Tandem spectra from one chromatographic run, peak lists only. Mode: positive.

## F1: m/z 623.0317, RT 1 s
  (269.9200, 5)
  (289.9282, 8)
  (331.9411, 15)
  (333.9375, 5)
  (351.9493, 10)
  (353.9445, 6)
  (373.9539, 5)
  (393.9612, 24)
  (413.9692, 16)
  (415.9650, 15)
  (455.9814, 21)
  (457.9778, 6)
  (475.9886, 25)
  (477.9858, 38)
  (540.0035, 100)
  (541.0060, 11)
  (558.0146, 33)
  (623.0312, 90)

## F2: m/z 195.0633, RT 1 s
  (70.0217, 4)
  (72.8935, 4)
  (83.0197, 7)
  (98.0217, 2)
  (98.9365, 7)
  (109.0038, 4)
  (110.0351, 29)
  (123.0084, 17)
  (124.0788, 4)
  (132.9250, 12)
  (138.0344, 100)
  (139.0371, 10)
  (142.9238, 3)
  (150.9393, 9)
  (154.0443, 8)
  (168.9509, 3)
  (169.1048, 3)
  (195.0633, 29)

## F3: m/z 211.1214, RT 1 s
  (70.0208, 64)
  (72.0002, 17)
  (78.9789, 9)
  (86.0554, 33)
  (98.0213, 53)
  (110.0238, 17)
  (114.0560, 39)
  (132.0691, 11)
  (132.9260, 9)
  (138.0951, 78)
  (150.9388, 10)
  (153.0374, 15)
  (154.0442, 100)
  (155.0495, 12)
  (155.1255, 18)
  (166.9526, 8)
  (183.1227, 26)
  (211.1235, 50)

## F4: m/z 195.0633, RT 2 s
  (69.0000, 3)
  (70.0217, 5)
  (70.9132, 3)
  (83.0193, 11)
  (98.0214, 5)
  (98.9370, 5)
  (109.0032, 4)
  (110.0351, 26)
  (111.0191, 4)
  (123.0088, 22)
  (124.0775, 3)
  (132.9249, 9)
  (138.0345, 100)
  (139.0376, 6)
  (142.9225, 4)
  (150.9391, 9)
  (154.0450, 9)
  (195.0625, 22)

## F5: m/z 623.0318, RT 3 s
  (269.9205, 4)
  (289.9277, 7)
  (291.9234, 5)
  (331.9418, 11)
  (351.9490, 8)
  (373.9554, 5)
  (393.9622, 22)
  (395.9577, 5)
  (413.9686, 15)
  (415.9651, 14)
  (455.9823, 19)
  (457.9792, 7)
  (475.9896, 22)
  (477.9846, 37)
  (540.0037, 99)
  (541.0068, 9)
  (558.0142, 31)
  (623.0322, 100)

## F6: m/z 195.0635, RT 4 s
  (69.0003, 2)
  (70.0212, 3)
  (72.8937, 4)
  (83.0194, 12)
  (98.0219, 2)
  (98.9373, 4)
  (109.0023, 6)
  (110.0353, 35)
  (111.0202, 3)
  (116.9509, 2)
  (123.0086, 22)
  (124.0798, 4)
  (132.9261, 11)
  (138.0348, 100)
  (139.0370, 9)
  (150.9392, 11)
  (154.0441, 6)
  (195.0637, 28)

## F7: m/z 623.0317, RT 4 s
  (269.9196, 4)
  (287.9312, 5)
  (289.9286, 8)
  (291.9244, 4)
  (331.9420, 12)
  (351.9478, 10)
  (353.9453, 5)
  (393.9630, 21)
  (413.9689, 15)
  (415.9652, 14)
  (455.9811, 18)
  (457.9772, 6)
  (475.9892, 24)
  (477.9851, 37)
  (540.0035, 94)
  (541.0068, 9)
  (558.0147, 30)
  (623.0319, 100)

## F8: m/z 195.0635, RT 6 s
  (70.0212, 5)
  (70.9135, 2)
  (72.8934, 6)
  (83.0187, 7)
  (98.0210, 3)
  (98.9375, 6)
  (109.0035, 6)
  (110.0352, 29)
  (111.0203, 3)
  (123.0085, 17)
  (124.0781, 3)
  (132.9263, 10)
  (138.0344, 100)
  (139.0377, 12)
  (142.9232, 2)
  (150.9380, 9)
  (154.0446, 5)
  (195.0629, 21)

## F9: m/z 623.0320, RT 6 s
  (269.9188, 5)
  (289.9281, 8)
  (331.9417, 14)
  (351.9501, 10)
  (353.9458, 6)
  (373.9549, 5)
  (393.9615, 23)
  (413.9682, 15)
  (415.9643, 15)
  (455.9813, 21)
  (457.9781, 6)
  (475.9886, 24)
  (477.9854, 40)
  (478.9828, 5)
  (540.0029, 100)
  (541.0063, 11)
  (558.0149, 35)
  (623.0312, 99)

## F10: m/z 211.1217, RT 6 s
  (70.0207, 91)
  (70.9138, 8)
  (72.0028, 10)
  (86.0553, 31)
  (96.0423, 8)
  (98.0211, 52)
  (114.0567, 33)
  (127.0557, 11)
  (132.0680, 10)
  (138.0954, 100)
  (148.9428, 13)
  (150.9373, 12)
  (153.0363, 23)
  (154.0435, 92)
  (155.1251, 11)
  (183.1234, 30)
  (194.0927, 9)
  (211.1221, 47)

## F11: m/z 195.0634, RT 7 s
  (69.0005, 3)
  (70.0201, 4)
  (70.9141, 3)
  (72.8935, 3)
  (83.0193, 7)
  (98.9372, 7)
  (109.0041, 6)
  (110.0352, 29)
  (111.0197, 3)
  (116.9501, 3)
  (123.0084, 22)
  (132.9252, 10)
  (138.0346, 100)
  (139.0371, 9)
  (142.9231, 3)
  (150.9383, 7)
  (154.0441, 7)
  (195.0637, 20)

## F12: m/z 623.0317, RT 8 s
  (287.9323, 5)
  (289.9272, 8)
  (290.9121, 4)
  (331.9411, 14)
  (351.9499, 9)
  (353.9438, 5)
  (373.9535, 4)
  (393.9622, 23)
  (413.9696, 13)
  (415.9654, 12)
  (455.9813, 21)
  (457.9789, 7)
  (475.9885, 22)
  (477.9839, 40)
  (540.0032, 100)
  (541.0067, 11)
  (558.0144, 33)
  (623.0313, 99)

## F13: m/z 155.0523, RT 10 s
  (62.9441, 7)
  (63.9524, 25)
  (70.0210, 18)
  (72.8935, 30)
  (78.9791, 100)
  (82.0232, 16)
  (84.9989, 5)
  (85.9624, 3)
  (90.9073, 12)
  (94.9695, 4)
  (98.0213, 5)
  (103.9774, 4)
  (114.9114, 4)
  (115.9693, 4)
  (127.0554, 6)
  (132.9250, 14)
  (150.9382, 6)
  (155.0507, 13)

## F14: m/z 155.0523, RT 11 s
  (63.9527, 21)
  (70.0207, 33)
  (70.9138, 10)
  (72.8937, 48)
  (78.9791, 100)
  (82.0227, 17)
  (84.9998, 6)
  (85.9623, 6)
  (90.9061, 11)
  (94.9690, 10)
  (98.0217, 6)
  (103.9763, 5)
  (124.9768, 6)
  (127.0506, 8)
  (132.9263, 14)
  (142.9218, 7)
  (150.9389, 14)
  (155.0528, 20)

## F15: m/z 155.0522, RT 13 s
  (63.9525, 15)
  (70.0208, 10)
  (70.9138, 6)
  (72.8929, 34)
  (78.9785, 62)
  (81.0027, 11)
  (82.0103, 21)
  (82.0222, 13)
  (83.0186, 65)
  (90.9091, 9)
  (93.0059, 36)
  (103.9761, 6)
  (110.0349, 100)
  (111.0174, 7)
  (132.9260, 24)
  (142.9238, 6)
  (150.9377, 11)
  (155.0539, 14)

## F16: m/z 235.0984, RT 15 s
  (70.0207, 5)
  (81.0030, 4)
  (82.0108, 9)
  (83.0190, 7)
  (93.0055, 7)
  (110.0351, 100)
  (111.0380, 5)
  (121.0055, 4)
  (137.0390, 3)
  (138.0347, 2)
  (149.0407, 3)
  (154.0442, 5)
  (162.0741, 13)
  (166.0332, 3)
  (207.1006, 5)
  (217.0864, 5)
  (235.0984, 31)

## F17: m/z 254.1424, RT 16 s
  (70.0207, 4)
  (98.0217, 14)
  (110.0348, 5)
  (122.0620, 4)
  (125.0373, 27)
  (140.0370, 8)
  (154.0433, 3)
  (166.1060, 2)
  (167.0903, 38)
  (168.0938, 4)
  (194.1040, 5)
  (195.0884, 100)
  (196.0914, 10)
  (197.1026, 2)
  (254.1415, 6)

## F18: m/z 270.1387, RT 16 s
  (70.0211, 2)
  (86.0195, 4)
  (98.0214, 6)
  (110.0351, 11)
  (120.0466, 5)
  (136.0300, 22)
  (137.0151, 3)
  (141.0345, 24)
  (153.0365, 2)
  (156.0472, 4)
  (164.0916, 2)
  (165.0740, 22)
  (170.0407, 2)
  (183.0870, 18)
  (210.1013, 7)
  (211.0851, 100)
  (212.0880, 10)
  (270.1383, 10)

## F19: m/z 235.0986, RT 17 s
  (70.0209, 5)
  (81.0031, 3)
  (82.0111, 9)
  (83.0189, 7)
  (93.0054, 8)
  (110.0350, 100)
  (111.0379, 4)
  (121.0051, 4)
  (137.0392, 3)
  (138.0350, 3)
  (149.0408, 4)
  (154.0440, 6)
  (162.0741, 14)
  (166.0330, 4)
  (207.1003, 5)
  (217.0858, 7)
  (235.0984, 37)

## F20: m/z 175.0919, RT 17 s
  (68.0051, 3)
  (70.0210, 100)
  (71.0044, 3)
  (71.0254, 6)
  (72.0366, 9)
  (84.0395, 11)
  (86.0589, 2)
  (96.0056, 37)
  (98.0207, 4)
  (98.9374, 20)
  (110.0348, 3)
  (112.0496, 4)
  (116.0359, 5)
  (116.9499, 5)
  (118.0532, 3)
  (130.0642, 16)
  (134.9645, 4)
  (175.0896, 4)

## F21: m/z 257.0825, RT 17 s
  (70.0212, 17)
  (84.0395, 52)
  (86.0558, 18)
  (98.0217, 26)
  (98.9376, 49)
  (110.0354, 45)
  (116.9505, 23)
  (125.0369, 32)
  (126.0399, 22)
  (129.0692, 18)
  (130.0538, 17)
  (155.0524, 37)
  (167.0905, 27)
  (168.0931, 31)
  (169.1060, 30)
  (195.0873, 45)
  (196.0917, 100)
  (197.1029, 30)

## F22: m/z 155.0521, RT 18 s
  (68.0049, 4)
  (70.0209, 90)
  (71.0241, 6)
  (72.8934, 5)
  (80.0079, 4)
  (82.0233, 48)
  (83.0197, 20)
  (84.9992, 19)
  (93.0059, 11)
  (95.0210, 5)
  (98.0210, 11)
  (99.0523, 18)
  (110.0350, 28)
  (127.0533, 46)
  (128.0553, 4)
  (136.0013, 3)
  (153.0340, 6)
  (155.0524, 100)

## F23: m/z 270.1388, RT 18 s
  (70.0208, 4)
  (86.0200, 6)
  (86.0559, 3)
  (98.0216, 6)
  (110.0350, 33)
  (111.0382, 3)
  (119.0008, 4)
  (120.0459, 5)
  (136.0299, 61)
  (137.0141, 45)
  (141.0350, 22)
  (156.0473, 6)
  (165.0746, 26)
  (183.0872, 19)
  (210.1004, 8)
  (211.0849, 100)
  (212.0885, 8)
  (270.1386, 9)

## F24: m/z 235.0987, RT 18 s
  (70.0207, 5)
  (81.0031, 4)
  (82.0110, 9)
  (83.0188, 7)
  (93.0055, 7)
  (98.9375, 2)
  (110.0351, 100)
  (111.0378, 5)
  (121.0054, 4)
  (137.0390, 2)
  (149.0408, 3)
  (154.0444, 5)
  (155.0520, 4)
  (162.0742, 13)
  (166.0332, 3)
  (207.1010, 6)
  (217.0859, 7)
  (235.0985, 33)

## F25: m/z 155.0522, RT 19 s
  (70.0210, 85)
  (71.0236, 8)
  (72.8932, 8)
  (78.9785, 8)
  (82.0233, 65)
  (83.0231, 10)
  (84.9991, 16)
  (93.0049, 7)
  (95.0200, 5)
  (97.0374, 5)
  (98.0223, 11)
  (99.0542, 11)
  (109.9989, 8)
  (110.0339, 19)
  (114.0063, 5)
  (127.0534, 40)
  (153.0355, 5)
  (155.0520, 100)

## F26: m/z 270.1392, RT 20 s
  (86.0193, 5)
  (86.0554, 3)
  (93.0052, 4)
  (98.0217, 5)
  (110.0351, 43)
  (119.0000, 6)
  (120.0464, 5)
  (136.0299, 66)
  (137.0140, 72)
  (138.0163, 4)
  (141.0345, 24)
  (165.0741, 22)
  (183.0872, 16)
  (193.0725, 5)
  (210.1011, 6)
  (211.0849, 100)
  (212.0883, 9)
  (270.1384, 9)

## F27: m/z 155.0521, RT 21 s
  (70.0210, 76)
  (71.0247, 3)
  (80.0073, 5)
  (82.0236, 55)
  (83.0287, 6)
  (84.9983, 20)
  (97.0368, 3)
  (98.0208, 8)
  (99.0531, 14)
  (109.9987, 2)
  (110.0240, 5)
  (112.0396, 2)
  (114.0075, 3)
  (127.0532, 52)
  (128.0564, 5)
  (136.0428, 3)
  (153.0352, 6)
  (155.0522, 100)

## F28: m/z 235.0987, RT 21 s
  (70.0208, 6)
  (81.0030, 4)
  (82.0110, 10)
  (83.0190, 7)
  (93.0054, 7)
  (110.0350, 100)
  (111.0379, 5)
  (121.0052, 4)
  (137.0391, 2)
  (138.0346, 2)
  (149.0410, 3)
  (154.0439, 5)
  (155.0521, 5)
  (162.0741, 12)
  (166.0329, 3)
  (207.1006, 5)
  (217.0861, 6)
  (235.0986, 28)

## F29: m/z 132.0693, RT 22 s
  (69.0267, 4)
  (84.0387, 15)
  (85.0430, 4)
  (86.0552, 100)
  (87.0593, 13)

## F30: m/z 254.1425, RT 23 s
  (70.0209, 4)
  (98.0217, 12)
  (110.0349, 2)
  (122.0621, 4)
  (125.0372, 25)
  (154.0445, 3)
  (167.0902, 37)
  (168.0932, 3)
  (194.1039, 7)
  (195.0884, 100)
  (196.0914, 10)
  (254.1424, 7)

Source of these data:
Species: Paenibacillus
Instrument: impact HD
Preparation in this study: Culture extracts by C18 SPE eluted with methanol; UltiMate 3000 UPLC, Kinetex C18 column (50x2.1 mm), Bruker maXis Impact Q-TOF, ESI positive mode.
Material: bacterial culture extract
Treatment: coffee extract
Medium: BHI
Time: 96 h
Title: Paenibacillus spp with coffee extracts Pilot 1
